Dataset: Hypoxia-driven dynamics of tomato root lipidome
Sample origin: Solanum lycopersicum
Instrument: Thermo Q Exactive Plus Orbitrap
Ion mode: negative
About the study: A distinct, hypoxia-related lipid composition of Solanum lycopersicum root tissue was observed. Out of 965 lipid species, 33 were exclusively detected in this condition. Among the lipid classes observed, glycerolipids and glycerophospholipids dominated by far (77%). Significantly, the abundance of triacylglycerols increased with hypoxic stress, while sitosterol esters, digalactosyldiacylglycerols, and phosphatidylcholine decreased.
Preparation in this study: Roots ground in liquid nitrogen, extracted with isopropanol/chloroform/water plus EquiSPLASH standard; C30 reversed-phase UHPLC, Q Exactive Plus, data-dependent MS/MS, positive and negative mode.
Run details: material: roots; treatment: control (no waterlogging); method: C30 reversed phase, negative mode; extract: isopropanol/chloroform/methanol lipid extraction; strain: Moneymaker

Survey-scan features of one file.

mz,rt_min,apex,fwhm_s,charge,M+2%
335.856,26.27,6.4e4,27,-,-
113.022,26.31,1.0e5,6,-,-
915.730,26.33,1.8e5,5,1,22
112.980,26.35,2.2e5,22,-,-
133.922,26.35,2.2e5,46,-,-
334.855,26.37,9.8e4,27,-,-
112.946,26.38,2.2e5,3,-,-
112.988,26.38,2.2e5,139,-,-
142.928,26.40,2.6e5,20,-,-
259.901,26.40,9.6e4,30,-,-
317.006,26.41,9.9e4,37,1,-
330.857,26.41,7.4e4,28,-,-
101.932,26.42,1.7e5,93,-,-
103.039,26.42,1.5e5,492,-,-
280.898,26.43,3.5e5,12,1,-
112.981,26.43,1.5e5,5,-,-
234.924,26.43,7.1e4,14,-,-
224.880,26.47,1.8e5,14,-,-
927.730,26.47,1.3e5,6,1,21
251.885,26.47,7.1e4,14,-,-
219.878,26.54,2.9e5,17,-,-
216.879,26.54,2.6e5,13,-,-
165.836,26.54,1.6e5,10,-,-
163.839,26.54,1.6e5,9,-,-
293.049,26.54,1.5e5,10,1,-
241.856,26.54,1.5e5,12,-,-
146.965,26.54,1.3e5,12,-,-
146.922,26.54,1.2e5,7,-,-
190.859,26.54,1.1e5,12,-,-
170.832,26.54,1.0e5,11,-,-
243.853,26.54,9.0e4,13,-,-
129.974,26.54,8.2e4,10,-,-
173.868,26.54,7.7e4,10,-,-
156.894,26.54,6.6e4,11,-,-
220.877,26.56,3.3e5,14,-,-
154.973,26.56,2.2e5,10,-,-
221.878,26.56,1.8e5,12,-,-
190.888,26.56,1.4e5,13,-,-
239.059,26.56,1.4e5,5,-,-
264.934,26.56,1.4e5,10,-,-
195.024,26.56,1.4e5,10,-,-
260.916,26.56,1.3e5,31,-,-
162.892,26.56,1.2e5,13,-,-
313.079,26.56,1.2e5,5,-,-
184.889,26.56,1.0e5,11,-,-
188.887,26.56,1.0e5,13,-,-
168.835,26.56,9.3e4,11,-,-
144.027,26.56,8.5e4,10,-,-
192.856,26.56,8.0e4,11,-,-
159.893,26.56,7.7e4,13,-,-
183.897,26.56,6.9e4,12,-,-
172.829,26.56,6.7e4,11,-,-
192.890,26.56,6.4e4,12,-,-
683.635,26.65,7.4e4,4,1,-
112.981,26.66,1.9e5,7,-,-
113.023,26.66,2.5e5,10,-,-
915.730,26.67,2.8e5,5,1,19
112.980,26.69,1.9e5,21,-,-
112.945,26.70,2.1e5,9,-,-
259.901,26.70,8.2e4,22,-,-
162.019,26.70,7.4e4,120,-,-
200.858,26.72,1.6e5,23,-,-
100.924,26.72,1.5e5,35,-,-
334.855,26.72,8.5e4,22,-,-
338.858,26.72,5.9e4,7,-,-
929.746,26.74,1.2e5,6,-,-
239.059,26.76,7.2e4,6,-,-
313.079,26.76,5.7e4,7,-,-
221.878,26.77,1.3e5,10,-,-
280.898,26.80,4.5e5,7,1,-
219.878,26.80,2.4e5,11,-,-
216.879,26.80,2.2e5,10,-,-
146.965,26.80,1.6e5,6,-,-
154.973,26.80,1.5e5,7,-,-
241.856,26.80,1.2e5,8,-,-
170.832,26.80,1.2e5,7,-,-
190.888,26.80,1.1e5,8,-,-
190.859,26.80,1.1e5,7,-,-
243.953,26.80,1.0e5,10,-,-
195.024,26.80,1.0e5,7,-,-
234.924,26.80,9.5e4,7,-,-
243.853,26.80,9.1e4,8,-,-
165.836,26.80,8.4e4,6,-,-
163.839,26.80,7.9e4,7,-,-
293.049,26.80,7.7e4,7,-,-
144.027,26.80,7.6e4,6,-,-
384.935,26.80,7.6e4,7,-,-
295.950,26.80,6.9e4,8,-,-
264.934,26.80,5.9e4,6,-,-
138.018,26.86,1.8e5,61,-,-
158.990,26.86,1.0e5,25,-,-
941.745,26.87,3.6e5,5,1,28
112.946,26.91,2.2e5,10,-,-
929.746,26.91,1.4e5,5,1,19
114.988,26.92,1.6e5,290,-,-
113.024,26.92,1.6e5,8,-,-
117.935,26.96,4.6e5,21,-,-
113.023,26.96,2.5e5,12,-,-
114.933,26.96,2.2e5,725,-,-
176.912,26.98,7.1e4,21,-,-
112.980,26.99,2.2e5,16,-,-
112.945,26.99,2.1e5,13,-,-
697.651,27.00,2.1e5,4,1,18
955.761,27.04,5.0e5,7,1,21
154.973,27.04,2.5e5,7,-,-
195.024,27.04,1.7e5,7,-,-
264.934,27.04,8.6e4,6,-,-
329.902,27.04,7.3e4,60,-,-
180.972,27.06,4.2e5,6,1,-
929.746,27.06,1.6e5,5,1,13
170.832,27.06,1.2e5,8,-,-
146.922,27.06,1.1e5,30,-,-
163.839,27.06,9.7e4,7,-,-
165.836,27.06,8.7e4,7,-,-
129.974,27.06,8.1e4,7,-,-
188.887,27.06,7.1e4,22,-,-
293.049,27.06,7.1e4,7,-,-
116.920,27.08,3.8e5,7,-,-
239.059,27.08,8.8e4,6,-,-
943.761,27.14,5.0e5,5,1,23
112.980,27.16,2.0e5,14,-,-
100.924,27.16,1.4e5,10,-,-
146.922,27.16,8.4e4,42,-,-
116.920,27.20,5.1e5,17,-,-
157.050,27.20,6.2e4,789,-,-
112.946,27.22,2.0e5,15,-,-
313.079,27.23,6.3e4,5,-,-
955.761,27.24,4.3e5,4,1,19
239.059,27.24,9.6e4,5,-,-
943.761,27.26,1.1e5,6,1,-
272.019,27.28,9.2e4,23,1,-
348.886,27.29,6.0e4,13,-,-
280.898,27.31,4.3e5,21,1,-
384.935,27.31,1.3e5,8,-,-
711.666,27.31,6.2e4,7,1,-
113.023,27.36,2.3e5,16,-,-
112.980,27.36,1.8e5,7,-,-
112.945,27.36,1.7e5,9,-,-
116.920,27.41,2.9e5,4,-,-
943.761,27.42,2.7e5,5,1,22
112.980,27.42,1.7e5,13,-,-
957.777,27.48,2.9e5,5,1,21
113.023,27.48,2.3e5,11,-,-
117.935,27.49,4.2e5,29,-,-
100.945,27.49,5.8e4,11,-,-
112.980,27.51,2.0e5,14,-,-
969.777,27.58,4.0e5,6,1,25
725.682,27.61,1.2e5,4,1,12
958.780,27.61,7.9e4,5,-,-
112.990,27.62,8.8e4,59,-,-
112.980,27.63,2.0e5,28,-,-
117.935,27.65,4.0e5,4,-,-
116.920,27.65,4.0e5,4,-,-
113.023,27.65,2.2e5,10,-,-
281.898,27.68,6.7e4,8,-,-
134.921,27.68,6.5e4,38,-,-
983.792,27.71,1.2e5,8,-,-
154.973,27.72,2.0e5,132,-,-
195.024,27.72,1.4e5,23,-,-
971.792,27.79,3.9e5,6,1,23
113.023,27.81,2.3e5,5,-,-
112.945,27.88,2.1e5,22,-,-
983.792,27.88,9.4e4,6,-,-
739.698,27.88,6.9e4,5,-,-
116.920,27.91,4.8e5,11,-,-
112.980,27.93,2.2e5,24,-,-
113.024,27.93,1.9e5,8,-,-
117.935,27.95,4.9e5,18,-,-
346.892,27.99,5.8e4,24,-,-
997.808,28.00,8.5e4,5,1,-
112.991,28.00,5.8e4,60,-,-
397.889,28.02,1.0e5,131,-,-
113.023,28.06,2.4e5,9,-,-
985.808,28.08,7.7e4,5,1,-
113.024,28.12,1.9e5,6,-,-
112.946,28.12,1.5e5,10,-,-
753.713,28.12,7.7e4,5,1,-
264.934,28.21,9.6e4,9,-,-
250.965,28.21,6.8e4,46,-,-
407.169,28.21,5.7e4,26,-,-
180.972,28.23,4.5e5,9,-,-
146.965,28.23,2.2e5,12,-,-
219.878,28.23,2.2e5,45,-,-
145.049,28.23,2.0e5,334,-,-
163.839,28.23,1.7e5,11,-,-
221.878,28.23,1.6e5,41,-,-
218.877,28.23,1.5e5,27,-,-
293.049,28.23,1.5e5,9,-,-
272.019,28.23,1.1e5,657,-,-
170.943,28.23,1.0e5,9,-,-
144.027,28.23,1.0e5,19,-,-
129.974,28.23,7.8e4,11,-,-
226.963,28.23,7.8e4,28,-,-
184.889,28.23,7.7e4,68,1,54
112.946,28.26,1.7e5,14,-,-
160.892,28.26,6.0e4,82,-,-
133.922,28.31,2.1e5,482,-,-
112.980,28.31,1.8e5,35,-,-
100.925,28.31,1.8e5,117,-,-
117.918,28.31,1.6e5,124,-,-
